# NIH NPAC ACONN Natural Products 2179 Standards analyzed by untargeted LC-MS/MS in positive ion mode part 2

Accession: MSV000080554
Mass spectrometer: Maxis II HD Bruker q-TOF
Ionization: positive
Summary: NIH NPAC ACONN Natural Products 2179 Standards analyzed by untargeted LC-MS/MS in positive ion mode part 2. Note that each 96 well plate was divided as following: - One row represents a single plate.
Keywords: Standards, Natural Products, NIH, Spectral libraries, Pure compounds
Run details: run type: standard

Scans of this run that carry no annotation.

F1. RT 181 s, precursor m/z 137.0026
76.998(8)
77.986(28)
86.003(34)
86.992(100)
87.931(5)
87.990(9)
95.010(91)
95.998(64)
97.004(10)
99.007(6)
100.979(5)
102.949(8)
104.015(75)
107.002(10)
116.007(11)
116.995(8)
118.947(4)
125.011(17)

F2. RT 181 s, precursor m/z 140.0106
78.998(24)
80.995(17)
96.995(18)
97.010(26)
99.003(100)
101.999(20)
110.011(30)
115.021(13)
117.011(9)
124.967(69)
125.000(11)
125.968(10)
127.953(15)
133.000(12)

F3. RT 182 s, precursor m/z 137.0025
76.996(4)
77.987(17)
79.020(4)
80.994(3)
86.004(22)
86.993(80)
87.930(3)
95.009(100)
95.999(69)
99.004(4)
102.952(4)
103.995(6)
104.014(25)
107.001(5)
108.012(9)
116.005(16)
118.949(3)
125.015(4)

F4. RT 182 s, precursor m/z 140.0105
76.964(16)
79.001(22)
80.993(11)
88.998(18)
93.982(19)
96.969(14)
97.008(93)
99.003(100)
101.994(39)
110.011(15)
110.983(17)
111.007(14)
114.989(17)
117.008(19)
124.965(16)
125.002(14)
126.973(11)
127.955(12)

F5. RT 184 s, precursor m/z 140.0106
79.014(19)
87.987(13)
88.020(16)
97.008(83)
99.003(100)
108.973(19)
110.008(18)
110.975(13)
115.013(16)
117.014(12)
122.951(14)
123.976(17)
124.967(28)
125.002(9)
125.975(10)
127.950(13)
127.972(12)

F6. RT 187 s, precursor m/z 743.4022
79.021(100)
119.086(5)
121.102(6)
135.119(4)
147.117(5)
175.148(4)
187.150(8)
201.167(9)
221.154(6)
247.168(5)
421.313(18)
422.328(5)
439.323(14)
457.334(8)
467.320(22)
468.321(6)
485.330(10)
503.340(5)

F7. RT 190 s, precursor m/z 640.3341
95.086(18)
131.087(18)
140.012(19)
145.103(18)
185.135(94)
195.111(18)
213.128(22)
231.140(100)
232.145(42)
259.122(26)
287.097(61)
305.107(44)
306.111(18)
323.117(19)
383.191(28)
392.196(45)
392.693(18)
517.234(33)

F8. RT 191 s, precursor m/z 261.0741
79.021(50)
86.003(44)
91.052(25)
95.010(100)
115.054(20)
116.008(56)
125.013(29)
131.087(36)
134.978(21)
141.040(37)
143.090(44)
145.024(26)
148.048(31)
152.989(49)
164.035(34)
183.033(19)
192.064(67)
211.031(19)

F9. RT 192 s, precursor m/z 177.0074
77.990(6)
86.004(33)
86.998(23)
87.998(8)
91.054(9)
95.009(100)
96.007(19)
97.004(11)
104.015(66)
105.012(7)
107.006(4)
116.006(23)
117.003(15)
118.001(4)
125.011(9)
126.010(8)
146.008(5)
147.006(10)

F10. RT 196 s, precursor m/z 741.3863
79.021(100)
147.116(3)
173.134(5)
185.130(5)
187.151(5)
199.147(4)
383.259(4)
419.299(9)
437.307(19)
439.322(8)
455.320(15)
456.324(4)
465.303(14)
466.314(4)
483.313(28)
484.313(6)
501.324(32)
502.328(9)

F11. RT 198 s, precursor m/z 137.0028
69.984(6)
70.957(6)
72.942(5)
76.983(4)
76.998(5)
77.987(69)
86.004(13)
86.993(80)
89.071(5)
95.009(100)
96.000(64)
97.005(10)
99.006(12)
102.952(11)
104.016(68)
105.013(9)
107.001(16)
116.007(25)

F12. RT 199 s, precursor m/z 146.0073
71.913(5)
72.933(5)
76.998(7)
80.012(5)
86.003(39)
86.990(34)
87.998(9)
89.938(7)
90.946(6)
95.009(100)
96.000(50)
104.016(25)
108.008(10)
116.912(8)
116.975(8)
123.994(6)
125.011(6)
126.972(15)

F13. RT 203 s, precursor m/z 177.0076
86.003(26)
86.993(20)
87.996(6)
91.053(3)
95.010(100)
96.005(26)
97.001(7)
104.015(83)
105.012(7)
108.000(8)
108.996(4)
116.005(22)
117.003(16)
118.992(5)
125.012(13)
126.007(10)
146.008(7)
147.003(4)

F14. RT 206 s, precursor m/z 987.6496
147.118(21)
173.133(19)
175.149(71)
187.151(35)
201.165(100)
202.168(19)
203.180(25)
221.155(80)
237.148(39)
247.171(92)
248.174(18)
421.316(54)
439.323(87)
440.327(18)
441.340(33)
467.321(32)
485.328(72)
503.341(32)

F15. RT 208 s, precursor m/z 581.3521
79.021(82)
107.087(19)
119.085(25)
147.117(100)
159.114(38)
161.132(20)
173.135(38)
175.149(53)
177.166(23)
187.148(31)
201.166(55)
219.172(37)
221.155(57)
247.170(25)
392.266(20)
421.310(52)
439.331(28)
485.329(31)

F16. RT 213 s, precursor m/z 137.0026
70.983(4)
73.981(3)
74.009(4)
74.965(3)
76.999(3)
77.987(19)
86.005(13)
86.993(49)
87.997(3)
91.988(3)
95.009(100)
95.999(64)
97.004(5)
104.014(61)
108.011(3)
116.004(4)
125.023(7)
129.009(3)

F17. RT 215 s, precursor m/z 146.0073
71.008(10)
72.937(12)
76.997(11)
77.986(19)
86.005(39)
86.989(16)
89.901(5)
90.949(32)
95.009(100)
95.032(6)
95.999(43)
100.941(5)
104.013(22)
106.926(16)
106.988(9)
108.956(7)
116.009(9)
125.013(9)

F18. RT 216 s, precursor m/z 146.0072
71.926(11)
72.937(20)
77.988(40)
86.002(31)
86.993(87)
90.001(11)
90.950(24)
95.008(72)
96.000(100)
99.006(14)
100.935(11)
103.007(11)
104.013(88)
106.978(11)
108.005(16)
116.006(21)
125.014(12)
134.922(33)

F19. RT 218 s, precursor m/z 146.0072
72.938(10)
73.078(8)
77.988(11)
86.004(24)
86.034(7)
86.972(6)
86.995(41)
89.943(7)
90.948(11)
92.949(7)
95.010(100)
95.072(6)
95.999(16)
96.999(6)
102.954(8)
104.014(59)
134.921(13)
137.930(7)

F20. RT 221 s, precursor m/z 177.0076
77.997(6)
86.004(40)
87.000(12)
91.056(8)
95.010(100)
96.007(34)
96.991(5)
97.006(7)
104.014(54)
105.013(11)
108.994(13)
116.006(34)
117.004(20)
118.001(11)
125.011(12)
126.009(6)
146.007(5)
147.007(10)

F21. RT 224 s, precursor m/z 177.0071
76.998(6)
86.003(20)
87.000(16)
87.992(7)
91.054(4)
95.009(100)
96.006(26)
97.007(11)
103.993(7)
104.015(72)
105.012(24)
116.005(17)
117.005(16)
118.001(20)
125.011(9)
126.009(7)
146.007(10)
147.009(6)

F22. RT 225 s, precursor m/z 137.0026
74.013(6)
74.975(7)
77.987(19)
86.004(31)
86.993(48)
87.993(10)
95.009(100)
95.060(5)
95.999(96)
97.005(13)
99.005(10)
102.953(5)
104.015(57)
109.007(4)
109.993(7)
116.006(28)
125.013(11)
129.009(4)

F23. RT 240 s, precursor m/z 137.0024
69.998(9)
77.989(16)
78.987(10)
79.020(9)
86.003(37)
86.050(4)
86.912(6)
86.992(83)
92.946(4)
95.008(61)
95.976(3)
95.999(100)
97.006(10)
104.014(64)
109.072(6)
109.990(18)
116.005(23)
125.006(17)

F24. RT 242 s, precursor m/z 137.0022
74.011(7)
77.986(43)
78.985(5)
86.003(11)
86.992(96)
87.980(8)
91.973(5)
95.009(100)
95.888(9)
95.999(91)
102.953(6)
103.997(7)
104.015(28)
108.011(8)
108.923(6)
109.011(7)
116.999(5)
118.002(10)

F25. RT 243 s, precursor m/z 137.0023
74.978(6)
76.998(15)
77.987(39)
78.994(4)
80.008(10)
80.987(5)
86.004(19)
86.037(5)
86.992(55)
87.997(21)
90.002(6)
94.987(10)
95.010(100)
96.000(72)
99.975(5)
101.989(7)
104.015(45)
106.990(5)

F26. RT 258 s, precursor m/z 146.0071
86.994(100)
87.997(30)
94.989(42)
95.994(26)
104.008(26)
108.011(47)
116.005(49)
118.962(33)
125.012(36)
132.954(26)
135.920(91)

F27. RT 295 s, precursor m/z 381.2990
175.034(8)
184.896(14)
203.857(8)
209.079(9)
233.036(8)
236.130(5)
251.105(19)
255.103(12)
264.080(7)
271.893(8)
352.829(5)
381.300(100)

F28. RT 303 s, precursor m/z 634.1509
168.093(1)
169.051(1)
209.031(1)
224.875(1)
225.044(1)
226.066(1)
227.048(1)
286.022(1)
287.014(1)
358.070(1)
365.015(1)
373.114(1)
432.075(1)
443.949(1)
476.238(1)
553.086(1)
569.345(1)
634.156(100)

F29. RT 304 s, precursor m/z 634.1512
175.046(2)
227.045(3)
283.035(2)
287.008(2)
305.022(1)
336.264(2)
359.060(2)
361.061(2)
377.095(1)
395.277(2)
437.197(1)
447.971(1)
477.672(2)
504.093(1)
524.417(2)
534.254(1)
583.249(1)
634.157(100)

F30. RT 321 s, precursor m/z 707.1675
73.046(1)
150.044(1)
223.064(2)
226.043(2)
227.037(1)
284.052(1)
285.010(1)
286.016(1)
300.066(1)
301.062(2)
302.061(1)
357.065(2)
358.074(1)
359.027(1)
362.039(1)
373.096(1)
707.170(100)

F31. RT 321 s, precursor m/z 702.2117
73.046(20)
91.057(30)
149.045(15)
167.056(23)
223.065(45)
225.044(83)
226.044(20)
285.009(53)
299.063(100)
300.064(18)
355.071(92)
356.069(21)
359.030(41)
371.103(49)
372.109(16)
429.090(46)
430.088(14)
445.120(23)

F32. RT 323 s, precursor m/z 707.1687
82.946(2)
91.047(3)
133.085(2)
153.039(3)
163.036(2)
164.089(5)
225.047(3)
257.089(2)
357.121(2)
358.056(3)
371.159(5)
381.294(4)
520.311(2)
528.660(2)
690.534(2)
691.495(2)
705.490(2)
707.172(100)

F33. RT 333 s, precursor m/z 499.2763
90.975(3)
107.964(3)
152.956(4)
153.958(2)
158.964(6)
167.004(2)
175.104(4)
185.041(2)
197.087(5)
208.895(2)
225.892(2)
226.951(4)
284.815(2)
353.799(2)
437.050(2)
462.973(3)
485.221(3)
499.277(100)

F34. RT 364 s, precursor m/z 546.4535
107.052(2)
117.070(4)
144.095(2)
145.104(3)
159.117(7)
282.317(97)
283.320(13)
298.313(8)
502.469(3)
546.454(100)

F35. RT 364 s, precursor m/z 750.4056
271.082(2)
331.149(2)
387.204(3)
487.186(2)
653.325(4)
693.355(13)
694.361(6)
695.358(4)
709.384(100)
710.390(34)
711.382(29)
712.381(5)

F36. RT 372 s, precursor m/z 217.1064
79.052(7)
90.976(13)
112.912(7)
118.969(6)
126.978(4)
130.922(6)
133.027(12)
135.921(4)
158.953(5)
193.017(7)
217.107(100)

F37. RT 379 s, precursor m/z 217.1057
90.974(12)
101.060(8)
142.928(6)
159.092(9)
171.949(9)
211.886(7)
217.104(100)

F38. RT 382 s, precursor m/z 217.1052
90.978(10)
112.912(6)
126.968(10)
144.974(14)
154.962(11)
217.106(100)

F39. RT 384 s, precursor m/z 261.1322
91.062(7)
92.946(5)
105.037(5)
115.964(7)
116.986(5)
121.066(5)
128.066(6)
134.071(6)
158.937(5)
162.978(5)
164.940(6)
189.005(7)
189.088(7)
194.020(7)
200.933(5)
228.893(9)
238.005(12)
261.133(100)

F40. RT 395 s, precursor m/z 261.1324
91.055(4)
92.945(3)
122.917(4)
128.064(3)
133.065(3)
135.004(4)
139.944(5)
152.985(3)
154.950(3)
161.099(3)
170.962(4)
170.995(20)
176.007(3)
217.158(3)
220.890(3)
235.088(4)
238.013(3)
261.132(100)

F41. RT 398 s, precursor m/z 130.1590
78.012(12)
130.159(100)

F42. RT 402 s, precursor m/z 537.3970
158.967(1)
162.036(2)
164.004(2)
266.924(1)
280.271(1)
281.293(3)
282.283(20)
283.281(4)
317.173(1)
323.150(1)
352.066(1)
382.808(2)
414.851(2)
426.829(2)
490.809(3)
501.293(2)
534.423(1)
537.398(100)

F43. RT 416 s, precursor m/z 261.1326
91.057(7)
92.951(7)
105.043(4)
119.050(3)
121.062(3)
146.068(4)
149.058(3)
152.984(3)
155.944(3)
161.096(3)
165.097(4)
170.994(5)
176.983(3)
190.989(4)
194.015(12)
199.245(4)
215.113(4)
261.132(100)

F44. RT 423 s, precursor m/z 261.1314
92.949(4)
110.957(5)
134.061(4)
139.920(4)
142.948(4)
146.067(6)
147.098(4)
154.951(8)
164.948(4)
170.995(4)
171.114(7)
172.952(4)
195.012(4)
210.883(4)
228.882(4)
233.901(4)
238.880(5)
261.131(100)

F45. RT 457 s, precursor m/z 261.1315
79.020(3)
91.054(6)
105.071(8)
110.060(3)
121.066(3)
131.082(2)
146.075(5)
161.056(3)
161.096(4)
164.110(2)
175.038(3)
180.990(2)
189.077(4)
193.991(3)
229.063(3)
230.880(2)
238.879(2)
261.130(100)

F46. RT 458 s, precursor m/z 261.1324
77.039(4)
81.071(3)
105.045(2)
105.072(2)
116.972(2)
132.053(3)
133.067(7)
138.936(2)
143.092(2)
147.033(2)
151.113(2)
161.092(4)
165.087(2)
170.998(5)
174.068(2)
192.876(3)
251.916(2)
261.132(100)

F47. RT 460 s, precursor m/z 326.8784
90.977(100)
107.964(13)
131.040(9)
146.909(8)
158.967(24)
192.032(7)
228.894(4)
259.055(8)

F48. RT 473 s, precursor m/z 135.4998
70.944(12)
70.960(11)
72.935(52)
73.938(12)
77.001(10)
77.982(14)
85.997(15)
86.994(73)
89.935(11)
90.950(65)
95.010(94)
95.999(100)
99.008(12)
100.939(15)
104.013(59)
108.010(14)
108.959(55)
118.925(10)

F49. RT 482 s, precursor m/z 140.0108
78.996(47)
79.022(11)
79.984(8)
80.990(22)
93.991(7)
96.000(16)
97.007(48)
99.004(100)
101.992(12)
109.944(8)
117.009(12)
118.988(10)
119.016(11)
122.984(11)
124.967(40)
125.973(14)
129.008(9)
129.963(13)

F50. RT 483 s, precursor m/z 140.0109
76.953(5)
78.995(19)
79.017(7)
80.992(17)
87.999(5)
88.993(4)
96.985(8)
97.008(100)
97.028(6)
99.003(46)
106.958(5)
108.990(10)
110.010(5)
124.964(21)
125.955(4)
125.973(6)
126.967(4)
127.989(4)

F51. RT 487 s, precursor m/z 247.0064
90.903(11)
108.913(10)
109.979(7)
125.002(12)
125.973(5)
140.998(19)
143.012(49)
143.983(23)
153.895(21)
159.008(100)
168.918(26)
168.993(27)
171.904(28)
186.929(39)
187.003(68)
189.914(10)
204.939(9)
209.945(4)

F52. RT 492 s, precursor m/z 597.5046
152.948(6)
154.986(6)
170.960(6)
172.997(16)
247.930(7)
433.470(5)
454.931(5)
472.486(11)
498.493(10)
519.490(30)
519.744(8)
528.500(100)
529.003(17)
529.508(9)
545.929(7)
545.960(7)
565.956(8)
565.989(7)

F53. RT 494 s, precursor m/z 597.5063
136.972(8)
172.997(9)
247.932(7)
256.970(8)
395.484(14)
442.502(5)
443.242(5)
451.497(9)
498.501(8)
507.502(5)
519.492(23)
528.498(100)
529.003(19)
529.497(7)
537.496(10)
545.970(5)
565.967(9)
566.965(5)

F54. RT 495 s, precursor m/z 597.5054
136.975(15)
152.955(9)
154.988(12)
170.959(12)
172.998(13)
250.914(8)
404.495(8)
498.496(10)
507.502(20)
519.496(44)
519.990(19)
528.498(100)
528.998(30)
529.498(10)
537.500(21)
545.475(8)
545.959(11)
565.972(16)

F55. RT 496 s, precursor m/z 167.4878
78.011(14)
79.020(21)
90.946(13)
91.987(12)
97.006(17)
100.002(53)
101.998(100)
108.018(39)
109.008(23)
110.000(12)
116.910(20)
119.933(29)
134.921(42)
134.957(81)
138.994(13)
150.952(48)
152.932(19)
152.967(65)

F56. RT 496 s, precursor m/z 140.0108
78.985(11)
78.998(34)
80.994(31)
86.996(9)
88.984(7)
93.982(14)
97.009(100)
99.005(48)
104.959(7)
110.010(22)
110.985(14)
116.964(8)
118.001(9)
122.969(14)
124.968(19)
125.003(7)
125.954(7)
137.951(9)

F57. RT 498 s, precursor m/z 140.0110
78.996(43)
79.019(10)
80.995(15)
88.987(12)
93.986(14)
97.008(51)
99.004(100)
101.995(22)
104.957(9)
106.953(27)
107.960(8)
110.010(27)
112.000(17)
113.016(9)
117.014(14)
119.016(11)
124.965(18)
124.985(12)

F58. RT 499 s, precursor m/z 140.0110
78.959(12)
78.989(8)
80.941(11)
88.952(9)
88.988(14)
90.988(9)
93.986(15)
97.008(100)
99.003(38)
101.993(12)
103.950(9)
108.997(12)
117.011(12)
122.950(9)
124.966(45)
124.987(10)
125.953(10)
125.972(9)

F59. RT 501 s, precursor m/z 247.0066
90.904(12)
97.006(6)
109.960(5)
109.976(7)
125.001(22)
140.996(16)
143.012(77)
143.984(41)
153.896(32)
159.007(100)
161.995(7)
168.918(23)
168.993(43)
171.906(43)
186.927(52)
187.002(82)
189.920(6)
204.932(5)

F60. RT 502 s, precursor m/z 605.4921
137.923(9)
150.951(8)
152.948(51)
155.934(22)
168.965(9)
170.959(100)
173.944(9)
188.969(11)
247.936(7)
321.929(9)
489.482(15)
536.489(10)
545.492(78)
545.995(29)
546.488(6)
565.966(11)
566.483(8)
575.499(23)

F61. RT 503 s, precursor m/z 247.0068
90.903(13)
108.915(8)
125.002(30)
125.974(12)
126.923(16)
140.998(35)
143.013(52)
143.983(59)
153.895(32)
159.007(100)
166.997(10)
168.914(30)
168.991(31)
171.907(38)
186.928(42)
187.003(94)
187.963(9)
204.941(9)

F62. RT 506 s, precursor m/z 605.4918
137.924(9)
150.950(7)
152.949(52)
155.934(19)
168.966(7)
170.957(100)
171.959(12)
173.943(8)
188.967(24)
536.484(12)
545.487(96)
545.990(14)
546.489(7)
565.962(9)
566.490(7)
566.986(7)
575.496(13)
575.991(10)

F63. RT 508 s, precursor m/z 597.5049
136.970(4)
154.987(11)
170.964(5)
299.066(4)
321.922(6)
395.477(5)
498.497(11)
507.503(16)
507.996(5)
519.490(23)
519.997(4)
528.497(100)
528.997(17)
529.509(7)
537.512(4)
545.485(5)
545.957(5)
565.966(7)
